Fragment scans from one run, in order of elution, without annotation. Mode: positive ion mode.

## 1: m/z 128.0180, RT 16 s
mz,intensity
82.0130,6
84.0775,6
86.9913,8
99.0445,7
100.0206,4
101.0095,7
110.0032,14
122.0204,7
123.0102,4
128.0180,100

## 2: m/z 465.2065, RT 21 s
mz,intensity
82.9106,2
98.0602,6
116.0664,3
145.0460,2
150.0912,6
176.0686,2
188.0916,5
190.0879,5
218.0803,4
235.1069,3
238.1053,2
250.1111,3
267.1320,2
285.1412,2
303.1537,41
304.1558,11
429.1818,2
465.2058,100

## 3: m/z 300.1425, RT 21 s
mz,intensity
121.0637,100
121.0866,4
122.0650,8
138.0904,16
300.1430,39

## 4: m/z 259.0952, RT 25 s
mz,intensity
110.0264,4
113.0345,4
114.8719,6
115.0529,4
127.0403,4
172.0096,4
185.0577,5
189.0526,7
193.0185,4
205.0507,19
216.0540,5
217.0521,5
220.0413,5
220.0562,5
227.0686,20
229.0479,14
231.1161,5
259.0932,100

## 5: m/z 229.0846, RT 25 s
mz,intensity
134.9937,5
142.0834,10
151.0637,4
155.0866,4
158.0916,3
159.0502,3
168.0650,5
169.8027,4
175.0370,14
177.1245,4
182.0295,3
187.0438,8
201.0566,4
207.0565,4
207.9771,5
208.0491,6
214.0637,9
229.0829,100

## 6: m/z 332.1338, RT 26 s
mz,intensity
107.9728,11
108.0795,28
119.0488,14
123.0405,15
137.0611,20
149.0565,31
152.0680,58
154.0852,12
155.0872,11
171.0269,11
182.0845,34
203.9494,11
253.0072,13
285.0605,20
294.0066,12
314.1291,53
330.1550,21
332.1293,100

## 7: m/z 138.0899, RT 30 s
mz,intensity
121.0625,100
134.9754,10
138.0906,43

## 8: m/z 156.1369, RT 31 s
mz,intensity
78.9984,12
83.0502,8
106.9861,8
109.0987,8
113.9598,23
124.9738,9
125.0020,34
131.9732,14
131.9978,25
133.9792,18
134.1094,11
137.9886,12
139.0408,14
142.1419,12
142.9837,9
143.9842,11
146.0330,9
156.1362,100

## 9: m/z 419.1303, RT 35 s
mz,intensity
85.0278,41
97.0277,12
121.0634,12
127.0394,17
145.0484,68
152.1055,25
161.0166,11
179.0182,13
185.0110,29
203.0214,46
221.0314,29
234.0577,18
245.0349,13
263.0430,29
286.0802,100
323.0649,21
409.1010,84
410.1039,19

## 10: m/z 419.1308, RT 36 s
mz,intensity
85.0273,45
91.0402,8
97.0266,12
127.0385,24
145.0488,76
161.0102,9
185.0132,20
203.0202,58
221.0318,25
234.0556,20
239.0427,11
245.0296,12
263.0419,26
286.0800,100
305.0503,9
323.0638,18
409.1009,94
410.0998,13

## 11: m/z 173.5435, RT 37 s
mz,intensity
148.0385,7
150.0138,8
155.8336,4
161.0189,5
162.0357,32
163.0263,8
171.0404,100

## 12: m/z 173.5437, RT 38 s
mz,intensity
110.9733,4
120.9804,5
128.0208,6
137.0255,6
148.0369,5
150.0131,23
156.9560,9
157.0451,12
162.0348,16
164.0333,6
170.9591,7
171.0026,4
171.0412,100

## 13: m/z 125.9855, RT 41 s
mz,intensity
84.9598,100
93.0224,16
109.0647,10
120.9785,6

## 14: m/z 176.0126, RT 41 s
mz,intensity
112.9904,33
124.9998,77
141.0950,43
148.9779,41
158.0063,100
159.1098,43
160.0725,74
170.9654,23
171.9583,30
176.0107,29

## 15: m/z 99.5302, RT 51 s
mz,intensity
90.5234,58
90.9435,58
96.0079,60
96.5299,56
99.5299,100

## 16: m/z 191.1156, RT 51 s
mz,intensity
100.0722,7
115.0499,8
123.9704,6
128.0167,7
138.9994,6
143.0459,8
143.9942,7
144.9806,7
148.0727,8
155.9704,8
160.0405,8
160.0729,100
161.0919,13
166.9823,8
168.9820,10
173.9478,6
186.9404,9
191.1159,28

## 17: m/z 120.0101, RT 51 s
mz,intensity
78.9863,19
84.9571,8
96.9914,36
108.0449,5
115.0070,11
120.0089,100

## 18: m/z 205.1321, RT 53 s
mz,intensity
124.9902,7
134.0593,10
157.9984,8
160.0742,78
160.9917,8
161.0738,26
163.0138,10
184.9678,10
185.9536,9
190.9563,9
194.9518,11
205.1306,100

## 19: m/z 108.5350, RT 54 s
mz,intensity
86.0047,18
87.0027,100
95.0117,42
99.0026,81

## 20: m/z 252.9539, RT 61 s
mz,intensity
125.0202,8
144.0432,10
168.0101,9
191.0488,14
196.9368,11
198.9261,8
209.0188,10
212.9650,11
213.9170,6
216.9262,15
222.0260,6
230.9904,12
234.9461,100
252.9503,75

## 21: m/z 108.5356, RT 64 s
mz,intensity
87.0018,5
87.5053,9
95.5086,14
96.0119,10
98.5110,100
105.5331,13
106.5204,14

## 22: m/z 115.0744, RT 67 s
mz,intensity
90.9473,8
93.0170,19
96.9803,9
97.0463,8
97.0660,42
102.0043,11
115.0733,100

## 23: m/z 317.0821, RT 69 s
mz,intensity
105.0319,13
127.0408,3
135.0339,4
149.0576,8
156.0703,3
191.0316,4
195.0641,13
246.0517,3
254.9904,4
261.8900,3
264.9095,3
273.0748,4
273.0895,5
288.0615,4
294.9243,4
300.1258,4
315.0662,9
317.0817,100

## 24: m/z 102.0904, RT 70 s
mz,intensity
79.0184,14
84.0805,6
88.0229,41
97.0258,20
102.0899,100

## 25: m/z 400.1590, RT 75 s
mz,intensity
83.0446,2
97.0253,2
118.9774,2
121.0632,27
122.0662,5
127.0373,6
130.0403,2
145.0496,2
152.1054,21
187.0606,3
193.0647,2
230.0881,2
238.8990,2
257.0332,3
314.1515,5
356.1656,11
369.0684,2
400.1577,100

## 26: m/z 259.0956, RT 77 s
mz,intensity
77.0376,7
114.1066,8
129.0646,7
165.0109,8
200.1435,6
202.0290,7
205.0481,9
207.0203,7
212.0143,8
217.0819,6
220.8913,9
226.0617,6
227.0688,9
229.0479,47
235.9546,8
252.9507,21
254.9572,9
259.0928,100

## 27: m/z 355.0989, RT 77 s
mz,intensity
99.0417,6
127.0342,9
145.0244,7
145.0465,7
163.0360,10
171.0768,7
173.1146,6
190.9792,6
192.0301,16
231.0643,7
266.9476,8
271.0333,6
297.1143,7
303.0826,7
307.0941,7
308.0331,8
309.9614,7
355.0997,100

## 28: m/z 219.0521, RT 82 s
mz,intensity
103.0045,13
105.0358,100
115.0381,14
129.0191,24
147.0176,32
154.0731,93
164.0717,14
165.0408,48
172.1349,14
187.0930,13
191.0587,73
192.0622,16
192.9579,15
209.0694,77
210.9881,16
211.0114,18
211.0645,13
219.0552,87

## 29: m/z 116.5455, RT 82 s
mz,intensity
89.0597,7
100.9893,11
105.0377,100
106.9874,13
114.0460,63

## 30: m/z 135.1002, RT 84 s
mz,intensity
89.0597,43
91.0741,2
117.0910,10
118.0922,3
135.0998,100

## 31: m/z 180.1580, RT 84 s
mz,intensity
122.0682,23
123.0375,100
139.0360,20
147.1251,18
157.9694,23
161.0088,22
169.9875,19
176.9792,21
180.1555,31

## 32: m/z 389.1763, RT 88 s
mz,intensity
85.0249,4
112.9878,3
123.1151,4
146.0275,3
163.0374,3
177.0523,13
179.0683,6
229.0800,4
248.1464,3
249.0565,3
277.1318,3
297.0847,4
335.1093,3
365.0787,5
369.1533,3
387.0905,4
387.1540,13
389.1763,100

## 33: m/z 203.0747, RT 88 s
mz,intensity
97.0299,10
124.9906,15
127.0091,15
143.0052,12
144.0496,15
152.0087,16
157.0242,11
158.9951,25
167.0584,12
171.0447,13
173.0343,14
175.9840,12
186.9567,11
191.0556,50
194.0763,39
196.0671,13
201.0111,11
203.0755,100

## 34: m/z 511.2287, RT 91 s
mz,intensity
160.0422,4
160.0749,10
161.0782,6
177.0530,7
227.0907,4
258.0634,4
299.0207,3
310.0588,4
346.1208,4
350.0651,5
363.0494,4
363.1795,5
445.1110,4
450.0980,6
450.1413,16
494.1559,6
509.2152,4
511.2258,100

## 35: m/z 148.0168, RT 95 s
mz,intensity
74.9524,37
87.0059,37
116.9876,45
124.0565,38
134.0360,82
140.1595,73
148.0137,100

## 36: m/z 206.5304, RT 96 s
mz,intensity
89.0574,12
95.0447,12
98.9736,11
105.0333,100
116.9855,29
141.0022,13
144.0352,12
153.0046,9
158.9974,23
159.1123,19
162.0763,13
168.9078,9
168.9998,11
170.0953,11
177.0025,23
179.0451,14
195.0146,9
203.9419,12

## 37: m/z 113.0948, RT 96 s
mz,intensity
89.9487,3
95.0851,27
113.0945,100

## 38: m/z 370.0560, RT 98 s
mz,intensity
85.0297,8
117.0317,11
145.0312,20
150.0691,9
153.1261,10
160.1167,9
177.0540,100
178.0563,15
179.0215,8
209.0457,6
209.1163,7
223.0508,6
257.0300,8
279.1347,7
284.0463,7
293.9698,8
296.9868,6
318.1127,6

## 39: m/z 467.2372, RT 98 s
mz,intensity
85.0059,6
127.0398,7
147.0044,12
151.0595,6
160.0758,17
163.0347,21
177.0495,14
269.0455,6
287.0399,10
303.1094,6
325.0933,7
387.0005,6
425.0382,6
451.1537,7
464.2025,6
465.1383,7
465.2080,8
467.2374,100

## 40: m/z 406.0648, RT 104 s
mz,intensity
117.0328,5
145.0278,18
149.0595,5
177.0526,100
178.0572,8
199.0332,10
233.0267,8

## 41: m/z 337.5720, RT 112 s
mz,intensity
145.0281,10
207.0304,14
213.0382,10
221.0259,16
222.0320,9
225.0347,10
230.0314,38
234.0338,13
248.0334,22
266.0459,57
272.0481,15
275.0484,15
281.0601,9
284.0498,10
308.0606,17
317.0598,100
318.0710,11
326.0669,14

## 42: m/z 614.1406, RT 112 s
mz,intensity
325.0745,31
337.0676,36
379.0806,27
412.0439,24
429.0444,21
431.0623,22
459.0612,36
471.0601,21
479.0923,41
497.1064,43
527.1099,29
531.0765,30
532.0848,23
577.1623,33
581.1386,47
595.1594,57
599.1361,100
614.1353,98

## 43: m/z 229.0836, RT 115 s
mz,intensity
127.0437,4
131.0109,6
157.0607,4
170.0635,4
171.0175,5
175.0358,12
187.0386,7
195.9375,5
201.9600,4
204.9656,6
205.0534,5
208.2566,5
214.0602,13
217.0718,4
218.0608,8
222.0603,5
227.0669,4
229.0858,100

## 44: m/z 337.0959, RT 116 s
mz,intensity
135.0283,9
185.0231,12
185.0430,10
188.0752,7
209.0144,8
220.2419,8
237.0275,8
240.9353,8
246.1116,7
249.0240,8
290.7452,7
294.9178,14
296.0289,7
312.9319,10
317.1483,10
319.1674,8
319.7206,7
337.0999,100

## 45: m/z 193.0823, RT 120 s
mz,intensity
129.0674,23
133.0251,9
135.0442,11
142.0458,12
145.9570,9
149.0858,11
172.0050,11
176.0652,12
183.0100,8
189.0206,15
193.0803,100

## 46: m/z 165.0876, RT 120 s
mz,intensity
84.9609,5
115.0537,9
125.9841,6
144.0002,30
150.0471,9
165.0888,100

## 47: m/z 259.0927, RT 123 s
mz,intensity
177.0057,8
198.9283,17
199.0641,8
202.0284,7
203.0324,7
205.0461,13
212.0650,10
213.0531,8
227.0714,8
229.0490,25
233.1346,7
234.9475,15
235.9377,11
237.0663,8
238.0739,14
247.0823,11
251.0906,14
259.0953,100

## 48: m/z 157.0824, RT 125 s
mz,intensity
106.9912,35
113.1072,18
124.9811,13
125.0012,27
133.9815,37
151.9915,16
152.9933,9
157.0800,100

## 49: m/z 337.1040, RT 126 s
mz,intensity
145.0264,11
163.0639,9
175.0411,10
178.0605,14
183.0039,10
194.0538,13
219.0139,11
236.0287,11
241.0550,12
286.0655,18
291.0170,10
294.9176,17
295.0386,21
312.9333,15
313.0784,14
316.8044,11
317.9319,10
337.1007,100

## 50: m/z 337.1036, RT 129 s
mz,intensity
87.0058,20
91.0519,31
98.9899,11
127.0387,100
145.1003,7
157.1225,7
170.0590,7
186.0561,7
209.1997,12
231.0394,9
265.1048,8
282.0686,7
296.0706,8
306.1140,32
313.0652,7
324.0324,7
327.2553,8
337.1067,87

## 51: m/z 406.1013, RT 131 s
mz,intensity
85.0263,9
121.0341,8
127.0325,11
147.0470,9
153.0173,8
163.0724,10
201.0197,8
237.0273,11
261.0558,8
303.0896,13
325.0757,9
327.0454,9
365.0509,9
377.0705,13
383.0739,12
389.1328,8
395.0735,22
406.1016,100

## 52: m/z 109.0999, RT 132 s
mz,intensity
81.0712,6
87.0045,8
98.0145,3
100.0231,3
109.0999,100

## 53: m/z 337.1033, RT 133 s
mz,intensity
84.9577,6
127.0380,17
129.0126,6
142.0158,7
146.0353,6
150.0547,9
182.1321,6
183.0694,6
246.0977,6
249.0780,6
267.0793,7
269.9278,6
285.0245,7
290.0697,6
294.9116,6
313.0378,6
319.0989,6
337.1045,100

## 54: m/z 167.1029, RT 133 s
mz,intensity
84.9582,6
99.0426,2
102.9688,3
124.0808,1
125.9818,7
126.9656,2
142.1242,2
143.9932,13
149.0947,2
162.0003,9
167.1026,100

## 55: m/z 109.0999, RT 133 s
mz,intensity
77.9976,11
87.0012,4
99.9486,3
109.0994,100

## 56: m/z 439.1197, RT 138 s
mz,intensity
110.0236,4
135.1100,5
151.0360,6
152.8861,4
169.0465,4
249.0030,4
265.0423,4
273.1022,4
312.0429,4
345.1504,4
353.0813,31
354.0896,9
396.0861,4
421.0792,7
431.0909,5
437.1368,6
437.2181,9
439.1160,100

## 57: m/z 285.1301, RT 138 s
mz,intensity
125.0986,10
142.0267,9
181.0464,100
203.0237,25
204.0230,11
211.0512,9
221.0325,11
243.0113,10
245.0269,10
246.0842,13
251.7923,9
251.9794,9
252.0722,34
256.8669,9
261.0625,37
263.0437,15
265.0694,17
285.1288,95

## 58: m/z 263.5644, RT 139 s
mz,intensity
121.1000,5
124.9906,8
143.0012,7
155.0398,5
172.0355,6
175.0172,5
181.0486,100
182.0538,7
198.9576,5
203.0205,16
221.0330,15
244.0796,7
245.0248,7
245.0588,5
245.1393,23
251.0716,5
252.0561,26
261.0632,62

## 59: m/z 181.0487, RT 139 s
mz,intensity
112.9637,7
128.9856,6
131.1115,10
141.9583,6
156.1349,9
156.9715,7
159.9692,33
163.0718,7
163.1109,9
170.0179,10
171.0634,10
181.0496,100

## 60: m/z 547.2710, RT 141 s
mz,intensity
142.0781,4
145.0302,6
177.0491,9
185.0997,5
247.1312,16
266.1403,5
285.1298,100
286.1327,27
287.1516,5
370.1630,5
387.0622,4
409.1888,10
544.1727,4
544.2387,9
545.1579,4
545.1948,4

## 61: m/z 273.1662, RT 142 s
mz,intensity
167.1404,11
176.0699,12
177.0678,11
186.9346,17
191.0467,23
198.9235,12
202.0856,16
202.1251,12
212.0235,15
233.0669,12
234.9110,13
240.0949,12
245.0755,16
252.9597,25
256.1320,13
257.1019,14
263.0710,45
273.1665,100

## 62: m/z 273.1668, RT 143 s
mz,intensity
117.0182,12
189.0007,10
192.0817,11
196.0561,13
200.0650,13
202.0867,17
214.0125,13
223.0441,12
228.9370,12
234.9520,21
249.0325,10
253.1092,20
254.0248,14
255.0889,19
261.0539,12
263.0782,17
269.9215,11
273.1654,100

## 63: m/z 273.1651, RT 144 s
mz,intensity
121.0989,6
128.0593,5
133.0989,6
135.0755,6
167.0250,7
179.0534,6
191.1733,7
205.0050,8
213.0100,8
220.9901,10
234.9516,18
238.0623,7
243.0892,5
252.9657,10
256.1303,9
257.9632,7
261.0490,7
273.1661,100

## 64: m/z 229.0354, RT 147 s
mz,intensity
81.0319,34
85.0285,30
97.0248,50
99.0421,31
159.0379,52
159.0644,35
176.0294,34
178.9814,32
183.9277,55
187.0359,51
202.9870,41
203.0416,38
213.0550,59
213.1685,34
214.0602,61
219.0817,34
220.0282,100
227.0700,38

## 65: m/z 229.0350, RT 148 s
mz,intensity
105.0045,59
106.0337,52
109.0242,55
127.0394,71
133.0967,55
135.1157,53
136.9521,41
145.9191,47
155.0870,100
159.0414,66
168.0669,62
178.0053,41
183.0787,57
185.0622,64
197.0697,52
211.1277,47
217.9682,43
227.0095,62

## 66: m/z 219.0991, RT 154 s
mz,intensity
102.9688,9
113.0948,7
128.0638,9
129.0666,11
143.9944,7
149.0114,7
156.0591,9
158.0751,10
159.0844,9
170.9627,7
174.0714,6
188.0840,9
189.0884,17
192.0975,6
201.0574,10
201.0949,23
215.0210,7
219.0993,100

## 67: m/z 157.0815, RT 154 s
mz,intensity
106.9930,9
117.0160,6
133.9784,38
138.0397,10
145.9864,7
146.9521,8
152.9956,9
157.0816,100

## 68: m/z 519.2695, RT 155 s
mz,intensity
121.1006,15
127.0371,11
148.0735,16
159.1191,9
160.0750,31
161.0756,8
167.0986,8
175.1069,9
190.0840,14
191.1168,12
199.1049,7
207.0549,8
227.0185,9
337.0970,7
355.1202,8
501.1769,9
516.5326,8
519.2673,100

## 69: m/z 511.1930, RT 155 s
mz,intensity
122.1038,15
145.0253,14
219.0189,14
222.0675,14
223.0218,14
246.8989,14
260.1268,24
265.1080,15
281.0840,14
285.1051,18
293.1790,14
325.1266,22
395.1566,15
432.1062,14
448.2584,17
467.1968,14
487.1812,16
511.1991,100

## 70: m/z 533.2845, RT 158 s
mz,intensity
121.1008,6
160.0771,6
175.0392,6
177.0446,3
205.1313,6
207.0623,20
212.0848,3
220.0900,3
293.0634,4
325.1094,4
326.1657,3
355.0934,3
368.1779,3
434.1313,3
516.1262,4
530.1616,3
531.1448,3
533.2875,100

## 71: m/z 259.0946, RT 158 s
mz,intensity
113.0612,6
159.0433,4
161.0093,5
174.9349,7
189.0527,4
205.0454,15
212.9142,4
213.0568,5
214.0573,5
217.0281,5
229.0452,16
229.0703,5
234.9556,8
236.9496,6
244.0691,6
252.9501,13
253.9515,4
259.0965,100

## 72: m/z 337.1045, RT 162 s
mz,intensity
137.0564,6
143.0016,7
147.0331,8
153.0917,6
177.0554,8
182.0848,6
183.0014,7
221.0359,8
233.9879,6
245.0897,6
294.0194,6
297.9472,7
310.9716,7
317.9387,8
319.9350,6
324.0826,10
328.9306,7
337.1015,100

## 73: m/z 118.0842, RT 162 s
mz,intensity
102.0085,11
105.5176,13
118.0842,100

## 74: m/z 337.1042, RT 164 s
mz,intensity
117.0274,5
127.0402,5
153.1023,6
157.0289,5
161.0171,7
177.0533,14
180.0745,7
195.0920,11
199.0729,5
207.0627,6
214.0947,5
276.0257,7
284.0177,5
290.0603,5
296.0681,10
317.0756,7
335.0824,7
337.1029,100

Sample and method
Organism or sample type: Citrus sinensis
MS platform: maXis 4G
Preparation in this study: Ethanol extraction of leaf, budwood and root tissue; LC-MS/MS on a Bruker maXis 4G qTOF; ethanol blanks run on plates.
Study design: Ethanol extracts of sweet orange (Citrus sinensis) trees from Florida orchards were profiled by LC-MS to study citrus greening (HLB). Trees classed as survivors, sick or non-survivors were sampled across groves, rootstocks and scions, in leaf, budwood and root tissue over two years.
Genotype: rootstock Swingle
Material: Roots
Strain: Valencia scion
Disease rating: 3
Extract: ethanol
Setting: orchard grove
Study: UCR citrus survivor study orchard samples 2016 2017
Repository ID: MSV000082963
